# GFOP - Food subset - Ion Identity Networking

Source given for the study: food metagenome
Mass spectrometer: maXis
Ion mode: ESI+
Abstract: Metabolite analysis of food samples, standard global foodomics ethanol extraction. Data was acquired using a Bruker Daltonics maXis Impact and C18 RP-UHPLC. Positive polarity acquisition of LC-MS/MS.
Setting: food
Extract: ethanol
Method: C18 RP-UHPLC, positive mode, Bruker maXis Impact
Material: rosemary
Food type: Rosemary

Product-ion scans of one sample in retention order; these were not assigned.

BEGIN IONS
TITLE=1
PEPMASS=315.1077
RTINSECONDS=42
149.0591 100
105.0331 42
315.1055 18
150.0624 5
END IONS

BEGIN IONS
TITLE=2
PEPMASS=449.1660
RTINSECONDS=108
121.0285 100
139.0378 22
265.0709 20
283.0813 17
122.0322 7
109.0292 5
END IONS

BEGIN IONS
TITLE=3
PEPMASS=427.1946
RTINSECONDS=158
427.1947 100
283.0871 13
265.0750 10
363.0445 6
205.0543 6
301.0933 6
223.0656 5
END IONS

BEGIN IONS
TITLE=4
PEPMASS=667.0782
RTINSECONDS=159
622.0278 100
249.1080 32
623.0275 22
571.1476 20
507.1727 18
299.0570 17
381.0547 11
209.1183 10
379.0176 9
131.0824 9
508.1646 8
191.1063 6
572.1377 5
491.1958 5
149.0951 5
281.0326 5
363.0421 4
210.1223 4
227.1318 4
587.1222 4
540.0103 4
END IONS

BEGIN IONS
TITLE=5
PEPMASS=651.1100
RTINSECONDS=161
249.1101 100
571.1539 80
381.0524 67
337.1042 30
363.0428 28
491.1939 24
283.0862 20
572.1569 14
492.1959 13
250.1128 13
382.0586 11
301.0951 10
573.1570 9
265.0775 8
227.1244 8
209.1159 6
149.0949 6
364.0439 6
363.0064 5
338.1058 5
365.0296 4
END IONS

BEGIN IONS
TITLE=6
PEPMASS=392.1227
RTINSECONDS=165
161.0599 100
133.0650 38
232.0719 30
193.0863 29
237.0276 16
162.0633 12
211.0970 9
219.0161 8
105.0710 7
233.0773 7
194.0907 5
115.0533 5
85.0285 5
134.0690 5
185.0419 5
143.0594 5
179.0671 4
201.0051 4
149.0612 3
131.0492 3
196.0700 3
217.0440 3
END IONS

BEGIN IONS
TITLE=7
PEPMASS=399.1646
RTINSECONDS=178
131.0488 100
163.0742 28
148.0521 27
103.0551 16
132.0531 6
164.0763 6
161.0602 6
127.0388 5
149.0576 4
85.0269 4
162.0648 3
136.0748 3
END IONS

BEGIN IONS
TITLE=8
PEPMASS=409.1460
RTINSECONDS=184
409.1481 100
203.0546 20
327.0746 7
131.0862 6
85.0314 6
239.0645 6
END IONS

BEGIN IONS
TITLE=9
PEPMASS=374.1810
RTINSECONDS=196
137.0594 100
105.0337 67
179.0698 25
197.0807 13
141.0184 12
138.0628 9
123.0452 5
180.0744 5
85.0280 4
122.0363 4
127.0364 3
237.0254 3
243.0855 3
159.0298 3
95.0486 3
106.0381 2
113.0219 2
END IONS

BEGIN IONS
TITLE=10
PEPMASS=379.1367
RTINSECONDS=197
243.0862 100
379.1377 81
377.1440 24
172.0884 13
216.0794 13
244.0886 10
217.0808 8
359.1350 7
190.1000 5
214.0999 4
198.0675 4
200.0776 4
END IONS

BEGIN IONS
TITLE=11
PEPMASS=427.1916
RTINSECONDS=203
427.1940 100
161.0961 9
183.1037 8
133.1009 6
409.1904 5
425.1727 5
265.0714 4
203.0513 4
131.0909 4
END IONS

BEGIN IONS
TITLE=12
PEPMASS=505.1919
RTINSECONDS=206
177.0544 100
145.0269 13
178.0557 12
130.0486 6
163.0375 5
147.0745 5
503.2061 5
321.1000 5
337.1057 4
146.0311 3
END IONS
